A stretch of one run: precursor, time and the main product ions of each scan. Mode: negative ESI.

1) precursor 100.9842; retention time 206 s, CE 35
56.995  100.0, 74.993  53.1
60.992  41.2, 84.950  25.2
58.028  22.6, 88.036  21.6
64.944  18.8, 87.888  18.3
96.077  17.4, 54.938  15.8

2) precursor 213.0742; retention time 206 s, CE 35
213.078  100.0, 64.969  22.7
149.115  11.6, 63.961  10.0
147.100  7.9, 142.004  4.9
93.053  3.8, 92.049  3.4
141.000  3.2, 136.043  3.0
157.015  1.9, 156.012  1.6
65.968  1.5, 148.112  1.5
137.046  1.4

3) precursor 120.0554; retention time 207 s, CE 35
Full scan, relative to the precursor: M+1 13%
120.056  100.0, 79.029  6.5
79.956  5.7, 61.987  2.8
98.087  2.3, 93.044  2.2

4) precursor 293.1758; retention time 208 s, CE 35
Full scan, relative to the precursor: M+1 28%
221.154  100.0, 236.105  82.1
220.146  41.0, 293.178  27.3
71.013  7.1, 192.115  7.1
220.009  5.3

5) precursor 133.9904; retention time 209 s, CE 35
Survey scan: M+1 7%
80.964  100.0, 133.991  20.4
107.024  5.8, 107.035  5.6

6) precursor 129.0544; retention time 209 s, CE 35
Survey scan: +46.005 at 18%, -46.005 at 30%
129.055  100.0, 85.064  66.7
111.044  49.8, 59.013  39.7
83.049  31.1, 65.013  23.2
56.944  21.7

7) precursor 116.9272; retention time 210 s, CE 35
116.927  100.0, 99.925  21.1

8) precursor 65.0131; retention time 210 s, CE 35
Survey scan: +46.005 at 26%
65.013  100.0, 64.005  2.7
64.969  1.0

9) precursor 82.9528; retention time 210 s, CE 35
82.953  100.0, 66.958  5.5

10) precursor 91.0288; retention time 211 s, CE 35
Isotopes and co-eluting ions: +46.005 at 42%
91.029  100.0, 74.990  27.2
50.002  20.1, 64.018  4.5
75.961  4.0, 59.966  3.5
65.013  2.7, 52.951  1.2

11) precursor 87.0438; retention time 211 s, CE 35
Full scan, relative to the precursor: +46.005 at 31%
87.044  100.0, 79.109  2.1
50.971  1.8

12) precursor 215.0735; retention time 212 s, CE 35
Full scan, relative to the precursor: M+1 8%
215.073  100.0, 66.965  22.6
85.028  22.6, 149.115  12.3
65.957  11.2, 147.100  8.8
144.000  5.1, 144.008  4.9
112.015  3.9, 93.053  3.3
142.996  3.2, 138.038  2.7
159.011  2.4, 113.023  2.4
79.956  2.4, 92.049  2.4
96.959  1.8, 139.042  1.7

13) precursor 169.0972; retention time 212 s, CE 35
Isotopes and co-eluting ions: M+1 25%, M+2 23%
150.988  100.0, 169.097  54.5
84.950  34.2, 61.987  24.2
152.967  17.4, 69.033  12.4
125.060  10.2, 97.028  9.6
142.040  8.0, 94.979  6.3
76.969  5.1, 151.039  4.3
83.049  4.1

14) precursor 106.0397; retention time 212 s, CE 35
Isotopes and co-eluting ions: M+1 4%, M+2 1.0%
106.040  100.0, 65.013  15.3
64.018  11.8, 59.995  2.8
79.029  1.0

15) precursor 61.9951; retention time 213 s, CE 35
61.987  100.0, 61.995  32.6
60.992  0.7

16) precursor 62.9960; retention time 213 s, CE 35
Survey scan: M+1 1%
62.996  100.0, 60.992  0.5

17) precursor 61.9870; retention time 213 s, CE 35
61.987  100.0, 61.995  33.0

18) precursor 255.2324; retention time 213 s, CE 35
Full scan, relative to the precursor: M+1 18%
255.233  100.0, 215.736  1.1

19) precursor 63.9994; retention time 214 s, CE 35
63.999  100.0, 58.097  3.1

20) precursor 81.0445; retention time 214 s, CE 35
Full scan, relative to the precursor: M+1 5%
81.045  100.0, 65.013  17.7
64.018  5.0

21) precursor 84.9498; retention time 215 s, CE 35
84.950  100.0, 68.955  5.4

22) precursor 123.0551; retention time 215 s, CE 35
81.045  100.0, 123.055  87.9
82.029  41.6, 56.995  40.5
79.956  34.1, 121.064  16.2
65.013  13.1, 58.029  12.7
68.073  9.4

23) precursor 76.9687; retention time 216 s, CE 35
76.969  100.0, 59.966  3.0
59.984  2.6

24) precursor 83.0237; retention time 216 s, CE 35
83.024  100.0, 66.958  76.3

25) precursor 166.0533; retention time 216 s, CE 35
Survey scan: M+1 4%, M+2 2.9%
166.053  100.0, 79.956  47.1
80.964  3.9

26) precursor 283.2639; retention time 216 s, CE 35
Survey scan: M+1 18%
283.264  100.0

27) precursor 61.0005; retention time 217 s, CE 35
60.992  100.0

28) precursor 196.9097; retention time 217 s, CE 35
126.904  100.0, 196.910  17.1

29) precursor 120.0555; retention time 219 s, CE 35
120.055  100.0, 79.029  3.6
79.956  3.0, 65.013  2.8
61.987  2.4, 95.861  1.8
82.950  1.8, 111.001  1.7
86.871  1.6, 63.994  1.3

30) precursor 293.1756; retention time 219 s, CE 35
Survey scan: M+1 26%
221.154  100.0, 236.105  86.9
220.146  49.4, 293.178  28.3
71.013  6.9, 192.115  5.4

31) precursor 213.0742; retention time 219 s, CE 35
213.078  100.0, 64.969  21.7
149.115  11.9, 63.961  9.8
147.100  7.4, 142.004  4.5
141.000  3.6, 93.053  3.4
92.049  2.9, 136.043  2.5
157.015  2.1, 156.012  1.7
148.112  1.5, 137.046  1.4
65.968  1.3, 146.097  1.0
66.965  1.0

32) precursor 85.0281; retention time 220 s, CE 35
68.955  100.0, 85.028  30.4

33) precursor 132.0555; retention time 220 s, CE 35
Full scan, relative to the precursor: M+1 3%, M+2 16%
91.029  100.0, 132.056  94.9
67.029  82.7, 105.045  36.2
81.045  22.3, 65.013  15.5
93.000  12.4, 50.002  8.6
77.013  7.8, 102.071  5.9

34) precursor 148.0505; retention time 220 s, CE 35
78.918  100.0, 146.096  99.1
148.051  84.2, 92.049  51.3
106.040  28.2, 65.013  26.9
80.960  18.7, 58.082  18.3
51.009  17.4, 52.054  17.4

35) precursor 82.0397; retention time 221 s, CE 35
82.040  100.0, 66.958  27.1
66.008  11.3, 65.997  9.1
64.018  6.1

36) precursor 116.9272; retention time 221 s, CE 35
116.927  100.0, 99.925  19.4

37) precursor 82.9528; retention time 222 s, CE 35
82.953  100.0, 66.958  5.4

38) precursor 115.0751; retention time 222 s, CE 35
115.075  100.0, 97.930  54.4
71.012  16.9, 73.039  16.8
71.049  12.3, 79.083  6.8
59.013  6.1, 57.950  5.1

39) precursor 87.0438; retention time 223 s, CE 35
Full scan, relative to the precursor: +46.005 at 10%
87.044  100.0, 66.963  1.2
53.997  1.1, 50.029  1.0

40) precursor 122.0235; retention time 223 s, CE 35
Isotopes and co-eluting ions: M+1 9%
122.024  100.0, 81.044  26.9
65.013  23.7, 79.029  20.8
61.987  19.8, 67.029  14.6
57.014  13.8

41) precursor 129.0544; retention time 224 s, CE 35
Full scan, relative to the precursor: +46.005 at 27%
129.055  100.0, 85.065  68.7
59.013  55.4, 83.049  55.4
111.044  55.1, 65.013  36.1
57.033  31.5, 96.097  23.7
69.061  21.8, 68.016  19.9

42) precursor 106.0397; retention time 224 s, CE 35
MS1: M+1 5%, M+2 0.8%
106.040  100.0, 65.013  14.1
64.018  11.1, 59.995  3.3
79.029  0.8

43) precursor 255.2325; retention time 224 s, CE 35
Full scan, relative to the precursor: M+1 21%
255.233  100.0

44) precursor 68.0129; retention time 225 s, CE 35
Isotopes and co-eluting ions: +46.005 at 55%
68.013  100.0, 50.002  31.8
65.997  2.1

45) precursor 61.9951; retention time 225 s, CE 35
61.987  100.0, 61.995  32.1
60.992  0.5

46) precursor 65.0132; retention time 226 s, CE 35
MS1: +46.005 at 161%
65.013  100.0, 59.072  0.6

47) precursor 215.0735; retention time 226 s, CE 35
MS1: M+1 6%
215.074  100.0, 85.028  42.1
66.965  23.0, 149.115  12.5
65.957  10.6, 147.100  9.1
112.015  6.5, 113.023  5.5
144.000  4.7, 144.008  4.7
93.053  4.5, 142.996  3.4
138.038  3.1, 92.049  3.1
159.011  2.3, 158.007  1.8

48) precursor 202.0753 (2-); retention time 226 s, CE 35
79.956  100.0, 96.959  89.4
116.927  52.5, 202.074  29.2
95.951  21.3, 73.028  12.4
61.987  11.7, 66.394  9.4
132.055  8.7, 175.062  8.3
69.163  7.9, 123.674  7.7
226.671  7.7, 83.012  7.5
289.822  7.5, 162.095  7.5
124.274  7.5, 267.067  7.3

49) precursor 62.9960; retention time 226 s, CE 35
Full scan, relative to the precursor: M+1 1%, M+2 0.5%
62.996  100.0, 60.992  0.7

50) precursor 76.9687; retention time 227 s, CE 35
76.969  100.0, 59.966  3.8
59.984  2.5

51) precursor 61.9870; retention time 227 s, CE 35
61.987  100.0, 61.995  34.1
60.992  0.6

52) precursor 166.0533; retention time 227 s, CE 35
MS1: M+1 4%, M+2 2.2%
166.053  100.0, 79.956  48.9
80.964  3.9

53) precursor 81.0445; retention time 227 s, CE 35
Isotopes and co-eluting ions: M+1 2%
81.045  100.0, 65.013  19.1
64.018  5.3

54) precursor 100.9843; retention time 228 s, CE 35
56.995  100.0, 74.992  80.5
60.992  67.0, 58.029  47.4
52.895  31.9, 69.058  31.7
70.880  29.6

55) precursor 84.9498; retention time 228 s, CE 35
84.950  100.0, 68.955  5.5

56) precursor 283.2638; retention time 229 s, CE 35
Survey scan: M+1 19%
283.264  100.0

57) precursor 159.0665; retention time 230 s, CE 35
78.918  100.0, 118.941  76.0
159.066  57.6, 65.013  28.2
132.056  27.5, 106.040  21.6
136.952  20.5, 115.075  16.8
118.040  16.5, 93.053  12.9
97.028  12.4, 91.029  8.7
61.987  8.3, 113.096  7.9
97.065  7.2, 119.048  7.1
90.008  6.6, 133.051  5.3

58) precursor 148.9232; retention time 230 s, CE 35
78.918  100.0, 148.923  14.1

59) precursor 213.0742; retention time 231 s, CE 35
213.078  100.0, 64.969  20.4
149.115  12.0, 63.961  9.4
147.100  6.8, 142.004  4.1
141.001  3.4, 92.049  3.3
93.053  3.2, 136.043  2.6
157.015  1.8, 65.968  1.5
156.012  1.5, 148.112  1.5
137.046  1.4

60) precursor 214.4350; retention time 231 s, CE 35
66.965  100.0, 148.112  53.8
65.957  47.2, 142.996  36.8
146.097  36.5, 92.049  28.9
138.038  19.2, 158.007  16.0
85.028  15.5, 64.969  12.4
63.961  6.7, 150.119  5.6
149.116  4.5

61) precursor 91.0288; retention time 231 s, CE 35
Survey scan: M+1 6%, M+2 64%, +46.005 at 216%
91.029  100.0, 74.990  29.6
50.002  19.6, 64.018  6.1
59.966  5.5, 75.961  4.2
65.013  3.0, 59.013  1.6
73.951  1.5, 64.006  1.4
69.951  1.4, 80.044  1.3

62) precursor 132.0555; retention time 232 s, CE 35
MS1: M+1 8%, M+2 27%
91.029  100.0, 132.056  87.6
67.029  81.4, 105.044  33.5
81.045  27.2, 65.013  21.4
77.013  13.0, 93.000  12.7
64.018  10.3, 52.916  7.1
80.996  7.1, 50.003  5.7
50.953  5.7

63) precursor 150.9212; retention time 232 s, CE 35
80.916  100.0, 150.921  17.3

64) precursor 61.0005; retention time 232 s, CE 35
60.992  100.0

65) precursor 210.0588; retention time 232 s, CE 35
210.059  100.0, 141.001  81.8
156.011  66.6, 64.969  18.2
63.961  14.1, 92.049  9.4
183.067  5.9

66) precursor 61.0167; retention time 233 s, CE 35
60.992  100.0

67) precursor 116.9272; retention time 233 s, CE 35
116.927  100.0, 99.925  19.7
90.009  0.9

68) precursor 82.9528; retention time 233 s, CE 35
82.953  100.0, 66.958  5.7

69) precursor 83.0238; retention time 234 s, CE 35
83.024  100.0, 66.958  61.5

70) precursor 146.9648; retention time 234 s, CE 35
61.987  100.0

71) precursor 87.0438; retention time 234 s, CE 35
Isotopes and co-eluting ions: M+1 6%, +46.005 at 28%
87.044  100.0, 63.899  1.6

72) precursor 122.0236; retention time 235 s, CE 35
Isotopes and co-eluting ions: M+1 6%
122.024  100.0, 81.045  20.9
79.029  17.9, 61.987  13.0
59.980  8.5

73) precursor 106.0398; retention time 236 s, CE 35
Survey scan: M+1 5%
106.040  100.0, 65.013  12.3
64.018  10.8, 59.995  2.6
83.871  0.7

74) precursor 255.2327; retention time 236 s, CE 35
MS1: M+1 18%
255.233  100.0

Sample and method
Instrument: Q Exactive
Study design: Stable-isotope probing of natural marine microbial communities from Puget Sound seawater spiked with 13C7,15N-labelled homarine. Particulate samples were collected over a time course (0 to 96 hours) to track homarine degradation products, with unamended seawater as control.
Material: marine particulate matter on filter
Time: 96 hours
Dose: 90 nM
Setting: Puget Sound seawater, 8 m depth, summer
Treatment: 13C7,15N-labelled homarine
Method: HILIC negative mode DDA
Latitude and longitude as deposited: 48.15 N, 123.01 W
Dataset: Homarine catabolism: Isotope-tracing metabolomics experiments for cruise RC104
